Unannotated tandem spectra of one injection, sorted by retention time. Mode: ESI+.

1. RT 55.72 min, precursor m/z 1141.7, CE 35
[914.6,2%] / [982.1,1%] / [1010.6,5%]
[1011.4,2%] / [1037.6,1%] / [1053.7,4%]
[1054.8,3%] / [1055.7,2%] / [1081.6,100%]
[1082.7,60%] / [1083.7,22%] / [1084.8,9%]
[1085.7,2%] / [1111.6,3%] / [1112.5,2%]
[1121.7,40%] / [1122.7,27%] / [1123.6,11%]
[1124.6,5%]

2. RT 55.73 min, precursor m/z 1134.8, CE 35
[665.3,1%] / [666.7,1%] / [892.6,2%]
[1044.6,2%] / [1045.5,2%] / [1084.8,2%]
[1101.5,98%] / [1102.5,100%] / [1103.5,26%]

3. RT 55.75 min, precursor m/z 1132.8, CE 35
[665.4,4%] / [892.3,3%] / [1043.6,5%]
[1083.7,2%] / [1101.4,100%] / [1102.4,4%]

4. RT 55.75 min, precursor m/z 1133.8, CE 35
[665.4,2%] / [666.2,1%] / [1043.4,3%]
[1044.4,2%] / [1101.5,100%] / [1102.5,51%]

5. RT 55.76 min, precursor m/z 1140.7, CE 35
[879.8,2%] / [914.6,3%] / [1010.6,4%]
[1011.6,3%] / [1037.6,1%] / [1053.6,3%]
[1054.7,2%] / [1077.8,1%] / [1081.6,100%]
[1082.6,60%] / [1083.6,27%] / [1084.8,6%]
[1111.6,2%] / [1112.7,2%] / [1121.7,47%]
[1122.7,24%] / [1123.6,11%] / [1124.6,2%]

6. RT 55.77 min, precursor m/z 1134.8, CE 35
[665.4,2%] / [666.5,1%] / [1043.6,2%]
[1044.5,2%] / [1045.3,1%] / [1084.9,1%]
[1101.6,99%] / [1102.5,100%] / [1103.5,29%]
[1104.3,1%]

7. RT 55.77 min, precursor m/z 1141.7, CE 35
[880.5,1%] / [914.6,2%] / [1010.6,6%]
[1011.7,2%] / [1053.5,2%] / [1054.8,2%]
[1081.6,100%] / [1082.7,53%] / [1083.6,24%]
[1084.7,6%] / [1085.8,2%] / [1111.7,3%]
[1113.8,2%] / [1121.7,34%] / [1122.7,24%]
[1123.7,10%] / [1124.8,4%]

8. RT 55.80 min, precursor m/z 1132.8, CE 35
[665.3,5%] / [859.5,1%] / [892.3,2%]
[1043.5,5%] / [1083.8,3%] / [1101.4,100%]
[1102.6,6%]

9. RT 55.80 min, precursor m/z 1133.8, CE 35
[665.4,2%] / [666.3,1%] / [1043.4,2%]
[1044.2,1%] / [1083.7,1%] / [1084.9,2%]
[1101.5,100%] / [1102.5,52%] / [1103.5,2%]

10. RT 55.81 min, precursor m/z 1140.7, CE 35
[783.5,1%] / [879.5,2%] / [880.7,1%]
[964.6,1%] / [1010.5,4%] / [1011.7,3%]
[1053.6,4%] / [1054.7,3%] / [1081.6,100%]
[1082.6,53%] / [1083.6,21%] / [1084.7,8%]
[1093.8,1%] / [1111.6,3%] / [1112.6,2%]
[1121.7,36%] / [1122.7,20%] / [1123.7,10%]
[1124.9,1%]

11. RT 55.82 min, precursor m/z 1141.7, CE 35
[879.6,1%] / [914.7,3%] / [1010.6,4%]
[1011.7,3%] / [1037.7,1%] / [1053.7,3%]
[1054.6,3%] / [1055.7,1%] / [1081.6,100%]
[1082.6,71%] / [1083.7,21%] / [1084.8,8%]
[1085.8,1%] / [1093.6,1%] / [1111.8,3%]
[1112.8,2%] / [1121.6,31%] / [1122.7,29%]
[1123.7,10%] / [1124.7,4%]

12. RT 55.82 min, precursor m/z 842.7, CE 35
[644.9,1%] / [662.7,8%] / [663.6,2%]
[678.0,1%] / [680.5,100%] / [681.6,7%]
[807.3,1%]

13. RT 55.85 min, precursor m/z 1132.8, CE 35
[665.3,2%] / [892.5,2%] / [1043.6,4%]
[1101.4,100%] / [1102.6,3%]

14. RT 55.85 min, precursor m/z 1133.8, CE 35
[665.4,2%] / [1043.5,3%] / [1084.8,1%]
[1101.5,100%] / [1102.5,42%]

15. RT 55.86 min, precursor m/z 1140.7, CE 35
[879.5,1%] / [880.6,1%] / [914.6,1%]
[915.7,1%] / [965.5,1%] / [1010.7,5%]
[1011.6,2%] / [1053.8,3%] / [1054.8,2%]
[1081.7,100%] / [1082.7,49%] / [1083.6,20%]
[1084.8,4%] / [1111.6,2%] / [1121.7,43%]
[1122.7,22%] / [1123.8,9%] / [1124.6,4%]

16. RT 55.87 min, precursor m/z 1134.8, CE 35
[1043.4,1%] / [1044.4,1%] / [1045.7,1%]
[1101.5,94%] / [1102.4,100%] / [1103.5,27%]

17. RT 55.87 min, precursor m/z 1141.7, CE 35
[879.5,2%] / [880.4,1%] / [992.6,1%]
[1010.4,5%] / [1011.6,3%] / [1012.5,1%]
[1053.7,3%] / [1054.6,2%] / [1077.7,2%]
[1081.6,100%] / [1082.6,58%] / [1083.6,22%]
[1084.8,7%] / [1111.7,2%] / [1112.7,2%]
[1121.7,31%] / [1122.7,23%] / [1123.6,10%]
[1124.6,3%]

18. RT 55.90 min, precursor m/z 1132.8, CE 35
[665.3,3%] / [892.4,2%] / [1043.5,4%]
[1101.4,100%] / [1102.6,3%]

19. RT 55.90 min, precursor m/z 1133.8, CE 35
[665.3,2%] / [666.4,1%] / [892.3,2%]
[1043.5,3%] / [1044.6,1%] / [1101.5,100%]
[1102.5,45%] / [1103.6,2%]

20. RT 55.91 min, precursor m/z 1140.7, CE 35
[914.5,2%] / [1010.6,7%] / [1011.7,2%]
[1012.8,2%] / [1037.8,1%] / [1038.7,1%]
[1053.7,3%] / [1054.7,2%] / [1055.7,1%]
[1081.6,100%] / [1082.7,59%] / [1083.7,21%]
[1084.7,5%] / [1111.7,2%] / [1112.7,1%]
[1121.6,39%] / [1122.6,28%] / [1123.7,9%]
[1124.8,2%]

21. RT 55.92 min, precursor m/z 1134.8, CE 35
[1043.5,2%] / [1044.3,2%] / [1045.5,1%]
[1083.7,1%] / [1101.5,100%] / [1102.5,94%]
[1103.5,21%]

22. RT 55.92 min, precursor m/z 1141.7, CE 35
[879.7,1%] / [914.7,1%] / [982.7,1%]
[1010.6,4%] / [1011.5,1%] / [1053.6,3%]
[1081.6,100%] / [1082.6,52%] / [1083.6,23%]
[1084.7,6%] / [1085.6,1%] / [1095.1,1%]
[1111.8,2%] / [1112.9,2%] / [1121.7,36%]
[1122.7,23%] / [1123.7,7%] / [1124.6,3%]

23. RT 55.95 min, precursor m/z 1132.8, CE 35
[665.3,3%] / [892.3,1%] / [1043.4,4%]
[1083.7,1%] / [1101.4,100%] / [1102.6,6%]

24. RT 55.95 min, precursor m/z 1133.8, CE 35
[665.6,2%] / [666.6,1%] / [893.4,1%]
[1043.4,3%] / [1044.5,2%] / [1084.8,1%]
[1101.5,100%] / [1102.5,57%] / [1103.4,1%]

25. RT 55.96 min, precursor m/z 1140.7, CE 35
[879.5,2%] / [983.6,1%] / [1010.7,6%]
[1011.7,1%] / [1037.5,1%] / [1053.1,1%]
[1053.9,1%] / [1054.6,3%] / [1081.7,100%]
[1082.7,48%] / [1083.7,21%] / [1084.8,7%]
[1111.7,3%] / [1112.7,1%] / [1121.7,40%]
[1122.7,22%] / [1123.7,7%] / [1124.8,4%]

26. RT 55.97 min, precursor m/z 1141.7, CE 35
[879.5,1%] / [880.7,1%] / [914.6,3%]
[915.5,1%] / [1010.6,4%] / [1011.7,2%]
[1053.6,2%] / [1054.7,3%] / [1055.9,2%]
[1081.6,100%] / [1082.6,62%] / [1083.7,26%]
[1084.7,9%] / [1085.6,1%] / [1094.6,1%]
[1111.6,5%] / [1112.5,1%] / [1121.7,41%]
[1122.6,30%] / [1123.7,12%] / [1124.6,4%]

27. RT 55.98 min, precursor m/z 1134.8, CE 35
[666.5,2%] / [893.3,1%] / [1043.7,1%]
[1044.4,3%] / [1045.3,1%] / [1101.4,100%]
[1102.5,97%] / [1103.6,25%]

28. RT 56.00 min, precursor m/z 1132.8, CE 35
[665.4,2%] / [859.4,1%] / [892.5,2%]
[1043.4,3%] / [1083.7,2%] / [1101.4,100%]
[1102.7,3%]

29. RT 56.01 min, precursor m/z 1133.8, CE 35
[665.5,2%] / [892.4,2%] / [1043.6,4%]
[1044.5,2%] / [1083.5,1%] / [1101.5,100%]
[1102.5,44%]

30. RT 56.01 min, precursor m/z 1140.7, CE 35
[784.1,1%] / [879.6,2%] / [915.6,1%]
[1010.6,3%] / [1011.6,3%] / [1012.7,1%]
[1037.8,2%] / [1053.7,2%] / [1054.8,2%]
[1055.6,2%] / [1081.7,100%] / [1082.7,60%]
[1083.7,16%] / [1084.8,7%] / [1111.8,2%]
[1112.8,2%] / [1121.7,37%] / [1122.7,25%]
[1123.7,7%] / [1124.7,2%]

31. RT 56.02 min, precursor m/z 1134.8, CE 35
[1043.6,1%] / [1044.6,2%] / [1083.7,1%]
[1084.7,1%] / [1101.5,100%] / [1102.5,90%]
[1103.5,26%]

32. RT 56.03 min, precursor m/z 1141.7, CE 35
[914.3,1%] / [983.7,2%] / [1010.7,4%]
[1011.7,3%] / [1053.7,3%] / [1054.6,2%]
[1055.7,2%] / [1081.6,100%] / [1082.6,64%]
[1083.6,30%] / [1084.6,9%] / [1111.6,3%]
[1112.6,2%] / [1113.6,1%] / [1121.7,41%]
[1122.7,28%] / [1123.7,10%] / [1124.7,2%]

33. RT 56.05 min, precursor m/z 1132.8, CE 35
[665.4,2%] / [892.6,1%] / [1043.4,3%]
[1083.5,3%] / [1101.4,100%] / [1102.6,5%]

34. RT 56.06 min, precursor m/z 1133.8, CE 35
[665.5,2%] / [666.3,1%] / [892.5,2%]
[1043.5,2%] / [1044.5,2%] / [1083.6,1%]
[1101.4,100%] / [1102.5,44%]

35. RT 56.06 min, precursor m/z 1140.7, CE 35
[879.5,3%] / [897.5,1%] / [1010.6,4%]
[1011.6,3%] / [1053.6,4%] / [1054.8,3%]
[1077.9,1%] / [1081.6,100%] / [1082.7,49%]
[1083.7,21%] / [1084.7,6%] / [1111.6,1%]
[1113.9,1%] / [1121.6,30%] / [1122.6,22%]
[1123.7,6%] / [1124.8,2%]

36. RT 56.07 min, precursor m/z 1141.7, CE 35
[1010.6,5%] / [1011.7,2%] / [1053.5,2%]
[1054.6,3%] / [1055.8,1%] / [1081.7,100%]
[1082.7,57%] / [1083.7,24%] / [1084.7,7%]
[1111.7,4%] / [1112.9,1%] / [1121.7,37%]
[1122.7,26%] / [1123.7,8%] / [1124.7,2%]

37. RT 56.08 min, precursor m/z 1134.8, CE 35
[666.8,1%] / [1044.0,3%] / [1044.7,4%]
[1101.5,100%] / [1102.5,95%] / [1103.5,25%]

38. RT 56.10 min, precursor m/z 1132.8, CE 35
[665.2,2%] / [1043.4,4%] / [1083.7,2%]
[1101.5,100%] / [1102.5,5%]

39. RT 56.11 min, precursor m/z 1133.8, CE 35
[665.3,3%] / [666.3,2%] / [1043.5,3%]
[1101.5,100%] / [1102.5,45%]

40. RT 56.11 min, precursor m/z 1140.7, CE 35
[879.6,1%] / [914.6,2%] / [915.9,2%]
[982.6,2%] / [992.7,1%] / [1010.6,5%]
[1011.7,2%] / [1012.7,2%] / [1053.4,3%]
[1054.5,2%] / [1055.7,2%] / [1081.7,100%]
[1082.7,71%] / [1083.7,25%] / [1084.6,8%]
[1111.6,3%] / [1112.9,3%] / [1121.6,46%]
[1122.7,24%] / [1123.7,10%] / [1124.7,3%]

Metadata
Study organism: Solanum melongena
Instrument: LTQ-FT (Thermo Fisher Scientific)
Sample: organism: Solanum melongena; cultivar: Senryounigou; tissue: flesh of fruit
Dataset: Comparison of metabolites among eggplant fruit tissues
